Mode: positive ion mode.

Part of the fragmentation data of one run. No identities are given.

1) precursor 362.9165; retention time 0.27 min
198.908,24.2; 199.041,15.4; 201.147,20.3; 218.873,14.8; 225.055,25.8; 226.949,100.0; 226.993,30.2; 227.960,14.8; 238.897,26.4; 250.916,17.6; 255.980,17.0; 262.212,15.4; 263.937,15.9; 264.907,30.8; 266.895,22.0; 266.907,16.5; 266.932,23.6; 272.918,21.4; 302.884,17.0; 317.256,15.4; 360.324,21.4; 361.315,18.1

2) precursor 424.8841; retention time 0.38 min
204.177,7.5; 220.933,39.0; 220.950,24.0; 224.094,7.5; 226.949,12.6; 226.965,10.2; 228.969,7.7; 239.148,63.2; 254.953,8.5; 286.908,17.2; 288.922,100.0; 289.906,8.2; 298.877,7.3; 305.950,7.5; 313.914,10.2; 318.910,7.7; 331.925,11.4; 335.902,8.0; 368.873,9.0; 368.932,8.0; 394.083,9.9; 409.348,12.1

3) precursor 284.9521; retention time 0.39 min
203.102,63.1; 209.088,54.4; 213.122,45.7; 214.927,56.5; 218.117,45.7; 219.140,52.2; 224.092,47.8; 224.168,50.0; 226.891,100.0; 228.953,56.5; 228.983,54.4; 240.966,50.0; 249.226,52.2; 254.979,56.5; 256.098,52.2; 260.045,43.5; 262.968,47.8; 266.872,43.5; 270.146,80.4; 282.201,58.7; 283.107,39.1; 283.158,54.4

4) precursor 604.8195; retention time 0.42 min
194.935,44.2; 200.950,50.0; 215.127,35.0; 220.935,36.7; 226.952,100.0; 226.968,32.5; 254.903,41.7; 272.943,80.0; 288.921,53.3; 324.917,33.3; 331.926,36.7; 398.885,44.2; 403.909,35.0; 469.882,36.7; 472.907,37.5; 507.824,36.7; 507.897,37.5; 536.829,32.5; 536.846,55.8; 536.887,52.5; 575.750,36.7; 591.361,38.3

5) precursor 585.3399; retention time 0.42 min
226.952,100.0; 226.967,23.7; 227.947,14.5; 256.963,15.9; 288.924,23.3; 371.226,27.9; 372.943,16.3; 382.909,16.3; 383.916,18.7; 395.262,13.8; 403.877,15.9; 418.246,13.4; 422.902,15.6; 460.893,13.1; 464.842,13.4; 469.366,13.8; 472.793,13.1; 495.937,12.4; 518.819,18.7; 570.830,14.5; 571.393,12.4; 585.348,39.2

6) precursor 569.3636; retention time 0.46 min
198.948,24.7; 200.950,26.3; 220.942,45.7; 226.953,87.7; 270.950,44.1; 279.019,20.4; 288.920,55.4; 288.928,49.5; 289.911,25.8; 294.938,34.4; 296.987,25.3; 362.935,60.8; 371.211,34.4; 371.227,100.0; 372.235,28.0; 376.852,28.0; 377.249,20.4; 385.853,27.4; 443.846,26.9; 444.897,25.8; 466.791,28.5; 466.809,25.3

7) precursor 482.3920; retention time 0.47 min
195.121,10.0; 200.952,17.1; 239.128,10.3; 243.888,8.2; 258.930,10.0; 267.103,8.2; 270.969,26.2; 283.178,100.0; 310.894,9.1; 317.900,8.5; 332.957,9.4; 341.228,9.7; 357.823,9.1; 378.830,9.7; 386.872,8.8; 398.963,9.7; 408.969,10.6; 415.932,10.0; 416.866,8.8; 430.932,8.8; 445.060,9.4; 460.982,8.8

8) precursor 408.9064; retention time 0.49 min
195.121,100.0; 205.958,15.1; 206.150,13.6; 245.092,9.8; 248.907,15.5; 251.180,13.2; 256.237,9.5; 272.940,23.3; 272.952,28.1; 273.943,11.4; 275.169,12.3; 280.884,15.8; 285.833,10.1; 294.934,9.5; 309.201,11.4; 311.062,11.4; 327.859,9.5; 350.891,15.8; 353.274,11.0; 356.993,9.5; 362.862,10.1; 379.849,9.5

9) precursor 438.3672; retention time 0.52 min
220.937,9.3; 232.912,11.4; 233.069,6.8; 239.148,100.0; 239.179,12.7; 242.051,7.8; 273.898,8.0; 295.008,7.0; 300.899,10.5; 302.951,12.0; 304.888,13.7; 306.149,15.4; 322.884,7.0; 323.916,6.8; 324.823,6.8; 331.821,7.0; 337.199,8.2; 353.913,6.8; 371.159,9.9; 377.917,8.9; 381.953,10.1; 392.808,8.9

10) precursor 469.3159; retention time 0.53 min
197.151,29.4; 200.954,73.5; 226.949,59.8; 236.983,29.4; 238.116,31.4; 244.898,29.4; 283.173,68.6; 284.190,33.3; 286.921,68.6; 293.104,35.3; 295.894,29.4; 322.829,32.4; 326.923,33.3; 330.912,62.7; 331.223,62.7; 352.113,31.4; 360.824,34.3; 374.323,33.3; 376.771,32.4; 387.971,35.3; 422.839,31.4; 469.313,100.0

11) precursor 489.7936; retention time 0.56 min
200.951,27.7; 220.926,28.2; 226.951,100.0; 226.980,24.9; 228.911,18.6; 232.907,31.6; 271.168,16.4; 284.931,18.6; 288.921,35.0; 300.900,17.5; 314.836,16.9; 331.919,19.8; 344.887,18.6; 362.757,23.2; 374.863,18.1; 397.827,20.3; 414.931,16.9; 419.750,27.1; 428.806,16.9; 439.054,62.2; 443.885,17.5; 444.053,19.2

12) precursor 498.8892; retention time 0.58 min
198.957,12.1; 226.950,100.0; 226.971,8.5; 226.982,12.6; 244.948,7.6; 283.176,18.1; 294.937,10.8; 300.895,13.5; 305.808,7.8; 316.965,11.2; 320.932,12.1; 346.879,7.8; 360.059,7.3; 362.923,20.8; 377.805,8.7; 383.105,8.0; 388.886,7.6; 402.890,7.3; 430.836,11.4; 430.865,8.7; 434.917,8.0; 497.359,15.6

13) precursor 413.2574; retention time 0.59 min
208.916,58.6; 210.962,48.6; 216.929,51.4; 221.127,47.1; 249.913,42.9; 251.098,48.6; 271.136,41.4; 293.107,42.9; 293.931,44.3; 301.051,42.9; 301.133,100.0; 305.049,47.1; 316.226,42.9; 324.889,44.3; 331.928,65.7; 335.837,44.3; 343.962,41.4; 354.155,47.1; 356.987,44.3; 366.935,54.3; 382.942,64.3; 384.893,51.4

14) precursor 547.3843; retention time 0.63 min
226.897,6.8; 226.949,29.7; 249.149,5.0; 270.171,5.5; 270.964,5.0; 305.139,100.0; 306.139,19.2; 307.162,5.1; 318.794,5.7; 323.143,31.0; 328.914,9.1; 366.928,5.2; 411.016,5.4; 412.922,6.8; 435.278,5.7; 468.398,6.3; 471.795,11.2; 479.239,6.3; 486.855,6.2; 502.849,6.6; 502.936,8.3; 514.902,5.2

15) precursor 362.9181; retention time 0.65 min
202.876,34.7; 217.868,27.5; 218.867,100.0; 218.883,30.6; 218.895,25.4; 219.873,26.4; 225.927,15.5; 226.873,16.1; 226.944,28.5; 226.954,28.0; 236.881,30.6; 238.917,18.1; 244.917,15.5; 248.922,21.8; 302.908,17.6; 304.139,21.2; 318.910,27.5; 322.922,16.1; 334.936,34.7; 336.934,76.7; 337.948,30.1; 350.970,16.6

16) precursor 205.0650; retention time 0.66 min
199.099,12.6; 205.067,100.0

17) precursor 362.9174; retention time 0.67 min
201.080,21.6; 202.873,18.3; 203.053,100.0; 203.888,11.9; 205.068,13.7; 218.870,97.9; 219.036,11.9; 220.884,14.7; 233.097,32.7; 234.887,13.0; 235.111,11.9; 259.110,12.2; 269.105,11.9; 287.110,15.5; 299.991,18.3; 302.101,24.1; 316.915,13.0; 332.955,15.1; 334.941,18.0; 336.892,15.1; 336.924,15.5; 345.133,12.2

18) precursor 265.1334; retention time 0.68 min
202.021,2.4; 202.094,2.2; 203.081,2.2; 205.071,8.7; 211.109,2.7; 212.091,18.4; 218.093,2.0; 229.118,23.7; 230.102,33.7; 230.122,6.3; 231.106,6.2; 233.117,1.9; 246.126,2.5; 247.015,2.0; 247.127,16.7; 248.113,100.0; 248.140,8.5; 248.153,7.4; 249.120,10.2; 250.117,2.3; 257.052,2.2; 265.137,5.1

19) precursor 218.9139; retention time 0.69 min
200.087,31.8; 200.129,100.0; 200.165,20.0; 201.095,28.2; 202.102,63.6; 203.025,22.7; 203.084,21.8; 203.104,12.7; 203.147,28.2; 205.245,11.8; 214.993,10.0; 217.261,10.0

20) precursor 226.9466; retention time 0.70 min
199.043,25.7; 207.089,12.9; 207.153,26.7; 209.161,39.6; 209.201,11.9; 210.090,100.0; 210.112,13.9; 210.265,13.9; 211.038,29.7; 211.975,15.8; 215.801,8.9; 225.099,22.8; 225.110,14.8; 225.122,29.7

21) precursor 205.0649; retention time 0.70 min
198.820,0.9; 203.065,3.3; 205.068,100.0

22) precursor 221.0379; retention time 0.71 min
201.104,21.9; 201.128,21.9; 202.067,15.4; 202.104,100.0; 203.047,12.2; 203.087,48.0; 203.142,44.7; 203.220,6.5; 204.069,21.1; 204.085,21.1; 204.102,17.9; 204.255,9.8; 205.059,26.0; 205.131,18.7; 208.142,8.1; 219.172,21.1; 219.183,15.4

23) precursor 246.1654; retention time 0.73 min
199.123,35.2; 199.142,38.5; 199.181,30.8; 200.084,36.3; 200.119,64.9; 201.023,100.0; 201.092,44.0; 201.104,52.7; 201.117,58.2; 203.019,56.0; 203.113,35.2; 203.135,36.3; 209.199,34.1; 211.099,58.2; 212.131,29.7; 213.070,49.5; 214.051,40.7; 217.033,29.7; 230.073,30.8; 231.034,46.1; 233.092,30.8; 244.118,31.9

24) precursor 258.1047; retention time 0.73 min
195.074,22.1; 196.033,21.3; 198.109,20.5; 199.043,22.1; 199.164,25.4; 201.045,21.3; 201.100,22.1; 205.182,22.1; 211.047,23.8; 211.092,23.8; 212.120,20.5; 213.137,100.0; 214.064,25.4; 219.879,23.0; 225.136,23.0; 240.107,82.0; 241.095,50.0; 241.118,26.2; 241.185,22.1; 242.139,28.7; 243.248,23.8; 256.163,35.3

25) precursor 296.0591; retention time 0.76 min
197.125,20.9; 208.135,16.8; 217.199,19.4; 218.097,15.7; 233.092,16.8; 233.109,25.1; 236.991,100.0; 238.104,16.2; 239.109,32.5; 239.235,28.3; 246.085,23.0; 246.099,27.2; 250.131,34.6; 251.138,17.3; 255.026,17.3; 259.212,25.7; 277.217,24.6; 277.244,17.8; 278.129,19.9; 293.120,15.7; 294.143,15.7; 294.227,27.2

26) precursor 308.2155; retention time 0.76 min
195.092,5.6; 196.134,4.7; 204.101,7.5; 206.151,22.0; 207.147,10.0; 210.007,4.6; 218.148,9.0; 220.175,5.2; 246.149,7.3; 246.159,10.2; 249.211,5.7; 250.206,4.6; 262.217,12.3; 265.132,8.7; 275.201,6.5; 290.130,5.3; 290.211,100.0; 290.237,9.9; 291.216,24.3; 292.138,4.7; 292.193,7.1; 306.209,9.6

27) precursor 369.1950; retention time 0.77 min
205.068,100.0; 206.071,21.6; 214.126,18.5; 229.118,14.7; 233.055,14.2; 235.041,15.9; 242.091,16.4; 265.136,45.7; 268.116,19.8; 281.158,25.4; 292.138,15.5; 305.693,14.7; 308.128,28.4; 318.143,16.4; 321.137,15.5; 327.078,16.8; 333.312,14.7; 334.235,19.8; 351.337,14.7; 367.122,19.8; 367.175,37.1; 367.211,16.4

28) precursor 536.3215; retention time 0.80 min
220.107,2.1; 258.110,1.1; 500.309,3.0; 500.321,2.6; 501.317,1.3; 516.311,1.3; 518.324,100.0; 518.369,5.4; 518.419,2.3; 519.327,20.5; 519.394,1.2; 520.331,6.0; 521.323,1.0; 534.321,20.0

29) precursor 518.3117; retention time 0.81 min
205.070,58.8; 205.099,15.2; 226.944,18.2; 227.088,14.2; 249.067,12.8; 250.117,15.5; 258.908,17.6; 269.070,13.5; 283.161,13.9; 321.245,19.3; 335.218,37.5; 340.276,17.6; 483.292,13.9; 483.299,19.9; 489.805,19.3; 489.812,22.0; 498.269,16.9; 500.373,15.2; 516.268,59.5; 516.283,39.2; 516.317,16.2; 518.311,100.0

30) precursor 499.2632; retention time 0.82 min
200.976,4.2; 207.012,3.3; 212.111,3.3; 213.130,4.2; 266.900,2.8; 267.894,2.8; 296.986,3.0; 362.014,3.0; 405.777,3.0; 425.796,3.0; 435.741,4.3; 442.915,2.9; 455.302,4.3; 465.335,3.3; 479.796,2.9; 482.297,3.7; 496.331,2.9; 496.373,4.7; 497.270,100.0; 497.309,24.8; 497.337,9.0; 497.408,3.4

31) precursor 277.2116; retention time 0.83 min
195.083,41.5; 195.141,6.7; 201.030,8.5; 201.049,59.4; 205.024,5.7; 205.073,14.7; 207.118,8.9; 207.143,7.6; 209.157,6.6; 219.057,40.4; 219.104,5.7; 220.061,14.4; 223.072,100.0; 227.104,5.7; 233.055,6.2; 233.221,6.6; 241.195,6.7; 251.069,15.6; 259.205,15.1; 260.200,6.0; 261.209,7.4; 261.220,8.0

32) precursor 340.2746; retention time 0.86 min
195.076,21.6; 205.065,30.5; 205.075,18.0; 223.075,53.8; 223.096,20.1; 223.111,47.0; 233.060,50.6; 236.096,15.4; 238.092,27.5; 239.099,16.6; 239.104,31.1; 239.108,22.5; 239.144,16.9; 251.071,100.0; 251.103,51.2; 251.144,17.2; 252.074,17.5; 279.113,24.8; 279.230,23.1; 281.246,20.1; 303.228,22.5; 323.197,47.0

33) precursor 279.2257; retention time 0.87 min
195.076,11.6; 195.142,89.5; 201.045,84.2; 202.996,13.8; 205.158,29.9; 209.151,72.0; 209.165,19.6; 210.157,16.9; 217.196,24.6; 219.059,45.8; 219.215,13.8; 221.014,33.3; 223.076,59.6; 223.167,100.0; 224.077,13.5; 233.226,11.4; 237.183,52.7; 243.211,30.4; 244.212,18.5; 261.220,95.0; 262.225,11.9; 277.216,18.3

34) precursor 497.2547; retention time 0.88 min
200.089,6.7; 205.068,9.1; 283.176,17.9; 283.190,6.0; 283.201,5.5; 283.223,6.2; 313.273,100.0; 313.308,9.1; 314.286,9.1; 317.202,8.5; 317.211,7.8; 327.277,5.6; 393.237,33.8; 394.240,6.9; 463.278,5.9; 481.290,5.8; 481.306,7.9; 494.363,7.9; 495.190,24.8; 495.253,11.7; 495.281,17.7; 495.580,5.8

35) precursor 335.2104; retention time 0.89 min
201.100,47.1; 202.071,44.3; 203.084,37.1; 214.151,57.1; 216.107,44.3; 218.865,48.6; 220.088,38.6; 225.878,44.3; 234.888,40.0; 235.153,41.4; 254.884,38.6; 261.055,45.7; 265.257,54.3; 265.282,38.6; 274.179,45.7; 275.013,38.6; 277.023,40.0; 279.103,38.6; 289.023,47.1; 299.244,74.3; 310.179,40.0; 333.203,100.0

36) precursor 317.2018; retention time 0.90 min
198.014,33.0; 205.195,26.4; 212.105,28.6; 212.232,59.4; 221.927,29.7; 223.085,31.9; 223.165,28.6; 224.129,29.7; 231.145,40.7; 243.210,31.9; 245.225,100.0; 259.980,33.0; 263.241,50.6; 263.274,31.9; 272.195,26.4; 277.923,29.7; 280.222,33.0; 281.230,26.4; 281.273,30.8; 282.282,53.8; 299.290,35.2; 300.287,56.1

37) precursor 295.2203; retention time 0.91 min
199.150,4.4; 203.142,4.2; 207.136,10.6; 208.142,3.6; 217.193,2.6; 221.152,9.7; 222.154,3.2; 226.957,2.3; 231.211,18.6; 231.236,2.7; 235.169,5.1; 241.192,9.2; 249.220,43.6; 249.253,2.4; 250.228,5.4; 259.206,14.2; 260.207,3.8; 277.216,100.0; 277.251,2.8; 278.223,23.5; 278.256,2.5; 295.217,3.2

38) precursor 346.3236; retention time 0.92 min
210.105,2.5; 219.866,2.7; 280.300,4.0; 281.296,3.0; 282.317,3.3; 284.290,2.4; 292.302,8.9; 293.280,2.4; 298.308,13.1; 299.097,2.5; 306.915,2.5; 310.309,77.7; 310.345,4.2; 311.314,13.1; 328.117,2.6; 328.321,100.0; 328.361,7.2; 329.186,2.5; 329.328,19.5; 329.358,5.2; 330.218,2.8; 344.349,3.4

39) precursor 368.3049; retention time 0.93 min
199.998,8.1; 202.158,8.1; 207.105,11.8; 207.116,7.9; 215.141,7.9; 219.126,24.9; 219.147,7.9; 244.182,7.9; 246.996,8.1; 249.149,75.3; 268.263,13.1; 274.892,9.2; 293.154,11.3; 295.200,11.3; 307.250,45.9; 307.267,100.0; 307.296,12.6; 308.266,58.8; 309.278,31.0; 359.304,7.9; 366.339,47.0; 366.365,12.3

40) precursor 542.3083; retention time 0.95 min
337.273,13.8; 483.249,100.0; 483.310,4.3; 484.250,22.2; 484.300,2.5; 485.256,3.2; 540.363,1.6

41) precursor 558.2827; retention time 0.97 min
226.948,12.4; 296.118,8.2; 325.210,12.0; 371.216,11.4; 373.105,7.6; 381.792,9.5; 382.228,7.7; 443.289,7.7; 467.296,7.3; 482.368,6.4; 489.275,6.9; 498.263,8.2; 498.301,6.7; 499.179,8.6; 499.223,100.0; 499.259,9.6; 500.222,34.0; 501.215,15.3; 508.378,6.4; 516.235,7.6; 540.399,7.0; 556.378,8.2

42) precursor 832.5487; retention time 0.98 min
226.949,31.6; 288.919,20.5; 341.211,16.5; 388.299,19.7; 443.314,17.3; 447.271,18.3; 467.292,18.6; 483.247,38.5; 483.264,21.5; 483.285,16.7; 484.256,17.5; 520.337,30.1; 542.325,34.3; 542.352,17.3; 542.377,19.1; 647.476,23.1; 647.485,20.5; 651.456,20.2; 814.564,51.1; 815.568,17.0; 829.607,18.9; 830.549,100.0

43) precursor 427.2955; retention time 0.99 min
197.132,17.6; 199.115,15.4; 201.124,17.6; 211.147,17.4; 213.124,18.7; 220.933,19.7; 221.127,34.7; 223.144,20.0; 265.155,29.7; 283.168,23.0; 301.180,21.0; 313.275,16.3; 391.299,16.7; 407.295,74.8; 408.292,38.4; 409.296,40.6; 409.311,47.5; 425.268,34.1; 425.292,64.7; 425.309,100.0; 425.343,17.8; 425.357,20.2

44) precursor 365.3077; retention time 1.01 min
200.148,8.1; 210.196,7.6; 212.908,7.9; 218.870,7.4; 236.875,13.0; 245.231,19.0; 245.245,7.4; 246.229,14.3; 248.164,9.4; 256.958,7.6; 263.239,100.0; 264.239,16.3; 275.242,7.9; 278.150,9.1; 305.252,8.9; 305.961,7.6; 310.209,7.9; 346.198,8.4; 348.288,40.9; 348.298,27.3; 349.289,13.0; 349.294,18.0

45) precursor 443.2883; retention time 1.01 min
203.105,20.1; 207.104,25.9; 221.118,13.5; 231.141,7.7; 241.122,14.9; 249.220,37.4; 283.168,24.9; 302.192,8.2; 302.198,9.0; 326.249,7.6; 337.215,14.6; 377.204,11.2; 379.305,9.2; 383.300,10.1; 407.295,40.5; 424.287,7.6; 425.305,100.0; 425.347,7.5; 426.308,29.0; 427.321,8.1; 441.294,13.8; 441.311,17.6

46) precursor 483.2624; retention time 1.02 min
195.123,6.4; 205.069,18.5; 226.955,14.4; 278.904,7.6; 283.174,67.1; 284.178,29.5; 288.920,8.1; 289.866,5.9; 355.229,8.8; 394.317,5.9; 457.269,6.4; 462.228,7.6; 465.295,23.9; 465.316,11.5; 480.388,6.8; 480.762,6.1; 481.210,8.8; 481.246,13.4; 481.265,49.2; 481.290,100.0; 481.317,28.3; 481.370,13.4

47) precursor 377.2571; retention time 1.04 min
195.110,9.3; 195.125,5.6; 207.114,8.0; 208.881,5.3; 217.101,4.6; 219.108,4.9; 219.113,7.4; 221.130,7.7; 222.138,5.2; 223.150,16.8; 235.148,17.0; 236.890,5.4; 249.165,22.9; 250.164,23.2; 251.184,10.5; 296.942,6.3; 306.218,6.2; 308.914,4.4; 337.978,7.0; 340.318,5.0; 375.304,100.0; 375.363,15.2

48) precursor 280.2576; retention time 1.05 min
195.174,7.2; 196.172,5.1; 198.184,9.0; 201.050,39.6; 202.051,9.5; 203.178,8.4; 205.198,11.8; 207.174,6.3; 209.078,7.2; 210.187,7.3; 219.057,47.3; 219.213,21.9; 220.059,6.9; 221.225,23.8; 238.257,8.1; 245.226,79.9; 246.234,21.7; 250.176,8.5; 253.096,5.1; 263.239,100.0; 264.242,38.5; 280.261,50.7

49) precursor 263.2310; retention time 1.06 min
194.903,29.1; 200.959,27.8; 201.020,60.7; 201.037,35.4; 202.100,36.7; 206.995,30.4; 209.196,27.8; 212.085,43.0; 218.099,35.4; 221.016,29.1; 224.977,41.8; 225.032,29.1; 231.036,26.6; 231.049,34.2; 233.032,32.9; 241.021,25.3; 243.213,55.7; 244.213,75.9; 245.226,100.0; 247.179,41.8; 247.242,34.2; 248.121,63.3

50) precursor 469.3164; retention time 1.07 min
279.234,3.1; 283.176,12.0; 283.202,2.9; 284.166,2.1; 288.918,1.7; 317.204,2.4; 383.081,1.5; 388.261,1.5; 389.290,2.2; 427.244,1.6; 433.328,1.5; 449.300,1.7; 450.302,2.8; 451.315,5.3; 452.319,3.1; 452.325,3.1; 453.298,4.2; 453.314,1.6; 466.295,2.2; 466.312,2.1; 467.311,100.0; 467.345,17.0

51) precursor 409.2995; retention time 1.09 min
195.122,68.0; 196.129,18.7; 199.114,58.1; 201.123,18.9; 219.117,15.8; 223.147,28.0; 227.138,23.2; 235.148,22.2; 239.178,21.2; 265.158,23.1; 267.180,21.4; 283.167,17.8; 321.219,20.0; 363.301,30.3; 373.290,20.2; 375.309,41.2; 381.320,51.5; 389.284,15.7; 390.289,15.8; 391.302,73.9; 407.270,17.0; 407.291,100.0

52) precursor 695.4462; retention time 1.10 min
201.187,8.9; 206.036,9.1; 206.069,9.4; 219.208,10.1; 226.957,11.2; 249.190,8.6; 261.221,55.9; 261.255,10.5; 288.922,13.5; 345.275,9.1; 411.359,10.1; 415.155,10.3; 467.307,16.4; 523.451,21.3; 541.464,11.4; 542.464,9.6; 585.786,8.4; 597.486,100.0; 598.482,31.5; 598.500,38.8; 599.508,14.7; 693.490,22.2

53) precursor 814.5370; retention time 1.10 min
226.953,70.3; 353.261,29.3; 372.349,26.2; 424.884,21.4; 437.199,23.6; 449.300,22.7; 461.199,21.4; 465.287,20.5; 467.313,100.0; 470.330,19.2; 482.315,20.5; 483.254,19.7; 483.285,31.5; 483.309,28.0; 502.327,23.1; 613.471,25.8; 794.526,28.8; 796.541,72.1; 796.563,23.1; 797.550,46.7; 812.517,24.5; 812.547,92.6

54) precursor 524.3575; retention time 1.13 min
243.043,2.0; 258.111,6.9; 327.198,8.2; 341.313,3.4; 449.291,3.0; 465.292,11.6; 465.321,2.2; 467.312,100.0; 467.352,5.9; 468.315,18.2; 468.344,2.8; 469.329,4.1; 500.834,2.4; 506.358,16.5; 506.387,3.9; 507.364,3.7; 521.351,6.4; 522.344,11.6; 522.409,12.1; 522.438,2.3; 522.456,2.7; 522.596,8.6

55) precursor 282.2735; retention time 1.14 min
198.191,6.8; 199.203,7.1; 201.921,8.4; 205.210,6.8; 207.215,7.6; 209.090,8.1; 209.192,6.6; 219.208,10.5; 220.929,6.6; 223.205,8.1; 223.263,10.0; 224.957,7.1; 226.217,11.3; 240.264,13.1; 247.241,100.0; 248.243,37.8; 265.195,7.6; 265.250,38.8; 265.261,23.1; 266.253,25.7; 275.311,7.3; 280.096,34.9

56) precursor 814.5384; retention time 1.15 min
325.208,43.9; 337.276,9.6; 467.318,21.5; 468.311,7.9; 469.328,12.0; 485.322,8.2; 520.328,8.3; 532.342,12.0; 533.296,10.5; 534.317,9.4; 731.403,13.4; 794.518,77.6; 794.539,100.0; 794.577,18.1; 794.608,7.7; 795.534,58.0; 796.548,39.3; 797.556,15.5; 798.555,8.5; 811.532,9.9; 812.550,92.3; 812.627,11.1

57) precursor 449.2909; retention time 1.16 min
235.150,41.5; 239.147,60.8; 261.181,39.2; 271.171,43.1; 325.218,86.9; 327.219,51.5; 335.161,39.2; 375.310,82.3; 376.306,84.6; 395.341,52.3; 413.297,59.2; 413.304,56.1; 413.321,51.5; 413.336,70.8; 413.380,38.5; 414.308,54.6; 415.300,41.5; 416.408,34.6; 433.307,100.0; 447.274,48.5; 447.289,63.1; 447.319,44.6

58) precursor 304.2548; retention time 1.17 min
197.067,62.9; 199.149,54.3; 199.962,34.3; 206.781,34.3; 211.027,54.3; 216.961,91.4; 220.120,85.7; 223.094,71.4; 231.117,77.1; 239.263,100.0; 243.114,74.3; 247.126,82.9; 249.222,57.1; 256.171,74.3; 257.226,60.0; 270.118,51.4; 277.140,88.6; 286.219,91.4

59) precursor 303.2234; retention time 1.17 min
201.128,22.1; 218.898,17.7; 219.877,22.8; 226.834,12.5; 239.178,16.2; 242.070,5.1; 249.256,17.7; 249.311,13.2; 263.878,15.4; 268.184,12.5; 273.725,8.8; 285.176,22.1; 286.190,15.4; 288.170,17.7; 298.880,8.1; 303.227,100.0

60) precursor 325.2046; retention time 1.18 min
205.059,3.5; 209.154,2.8; 213.158,2.7; 221.148,3.2; 235.868,3.4; 248.116,3.0; 249.184,4.9; 249.248,3.2; 253.181,3.2; 261.263,3.0; 265.122,2.8; 271.801,2.9; 277.257,3.0; 278.255,2.7; 289.142,3.1; 305.225,2.7; 305.249,15.3; 306.247,5.4; 306.280,3.6; 323.259,100.0; 323.282,10.4; 323.310,3.5

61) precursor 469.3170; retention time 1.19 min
283.153,1.7; 283.176,7.1; 321.219,2.0; 331.782,2.0; 345.238,4.0; 408.327,2.1; 409.303,2.2; 409.346,1.7; 410.308,2.0; 411.331,1.9; 449.315,2.9; 451.317,14.1; 451.345,4.1; 451.368,2.3; 452.326,7.3; 453.293,2.3; 453.338,7.5; 455.294,1.8; 467.310,100.0; 467.363,5.5; 467.393,4.0; 467.417,4.1

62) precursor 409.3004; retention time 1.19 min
195.121,20.8; 197.133,19.8; 209.129,22.6; 211.146,15.7; 239.139,13.8; 250.176,13.6; 251.177,20.3; 265.161,15.7; 267.173,26.9; 269.194,18.0; 287.198,36.4; 321.226,18.6; 363.266,23.8; 363.303,43.0; 373.284,13.7; 375.304,100.0; 377.321,49.9; 381.316,43.4; 391.300,73.9; 391.330,12.9; 392.300,22.0; 393.315,40.4

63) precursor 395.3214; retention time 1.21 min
195.121,30.2; 199.144,19.1; 211.147,31.2; 213.165,14.6; 223.148,12.4; 251.179,28.6; 252.184,11.4; 253.196,32.6; 269.188,27.0; 271.205,18.8; 293.231,20.5; 307.245,11.9; 311.236,18.5; 325.211,100.0; 325.248,15.1; 325.258,13.4; 326.214,36.5; 335.168,23.6; 375.309,38.4; 376.312,12.3; 377.320,60.5; 378.314,12.5
